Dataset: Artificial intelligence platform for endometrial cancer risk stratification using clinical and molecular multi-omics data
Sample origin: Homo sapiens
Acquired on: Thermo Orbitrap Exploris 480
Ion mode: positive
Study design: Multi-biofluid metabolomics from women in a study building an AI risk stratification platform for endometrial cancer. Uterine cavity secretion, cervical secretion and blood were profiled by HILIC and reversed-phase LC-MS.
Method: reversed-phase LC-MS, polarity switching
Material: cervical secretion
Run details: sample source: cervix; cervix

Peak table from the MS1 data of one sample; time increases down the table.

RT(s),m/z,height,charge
587,590.454,1.3e6,-
587,776.232,1.1e6,-
587,817.578,6.3e5,-
587,811.679,6.0e5,-
587,355.070,5.5e5,-
587,429.373,5.2e5,-
589,653.441,4.0e6,1
589,711.494,3.7e6,1
589,469.346,2.8e6,1
589,157.170,2.3e6,-
589,501.349,1.3e6,-
589,132.145,1.2e6,-
589,577.530,6.4e5,-
589,663.453,5.0e5,-
589,303.305,4.1e6,-
589,464.431,5.6e5,-
590,102.124,2.8e6,-
590,268.264,1.9e6,-
590,240.233,1.4e6,-
590,254.248,1.4e6,-
590,226.217,1.2e6,-
590,296.295,1.2e6,-
590,212.201,9.9e5,-
590,812.670,8.2e5,-
591,366.323,5.5e6,1
591,398.363,4.5e6,1
591,811.665,9.0e5,-
592,443.330,6.7e5,-
592,414.303,6.3e5,-
592,120.129,5.1e5,-
592,116.112,5.1e5,-
593,520.433,5.5e5,-
593,101.120,2.5e6,-
594,380.352,1.6e6,-
594,471.361,5.8e5,-
595,435.395,1.7e6,1
595,718.574,1.1e6,1
595,790.714,9.4e5,-
595,266.244,6.1e5,-
595,496.340,5.0e5,-
595,284.295,3.9e6,1
595,277.285,1.5e6,-
595,268.300,1.4e6,-
595,326.287,1.2e6,1
595,132.132,1.2e6,-
595,102.133,1.1e6,-
595,360.326,8.8e5,-
595,355.267,7.1e5,-
595,475.298,6.9e5,-
595,132.147,6.6e5,-
595,289.285,5.6e5,-
595,134.144,5.5e5,-
595,275.270,5.1e5,-
596,603.534,5.3e5,-
596,541.380,5.0e5,-
597,84.510,5.6e6,-
597,84.621,2.8e6,-
597,818.640,2.3e6,-
597,118.129,8.9e5,-
597,854.570,8.5e5,-
597,560.503,6.3e5,-
597,837.619,3.1e6,-
597,798.540,1.5e6,1
597,684.202,1.1e6,1
597,797.624,1.0e6,-
597,469.367,7.2e5,-
597,84.733,6.5e5,-
597,663.454,5.5e5,-
598,679.448,7.7e5,-
598,776.576,6.9e5,-
598,450.431,5.8e5,-
599,354.373,2.1e6,-
599,159.149,1.2e6,-
599,819.641,9.2e5,-
599,805.557,6.4e5,-
599,149.023,5.7e5,-
600,734.570,3.3e6,1
600,821.624,1.2e6,-
600,445.367,1.1e6,-
600,877.698,8.4e5,-
600,782.608,6.4e5,1
601,548.407,7.6e5,-
601,392.389,2.0e6,-
601,519.361,1.5e6,-
601,673.527,7.1e5,-
602,442.354,5.5e6,1
602,386.309,3.9e6,1
602,844.653,2.5e6,1
602,74.097,1.6e6,-
603,87.401,5.2e6,-
603,565.567,2.9e6,1
603,87.512,2.6e6,-
603,800.580,1.2e6,1
603,804.554,9.6e5,-
603,435.395,9.4e5,-
603,623.619,8.3e5,-
603,87.624,7.4e5,-
603,778.537,6.5e5,-
603,145.097,6.3e5,-
603,790.714,5.4e5,-
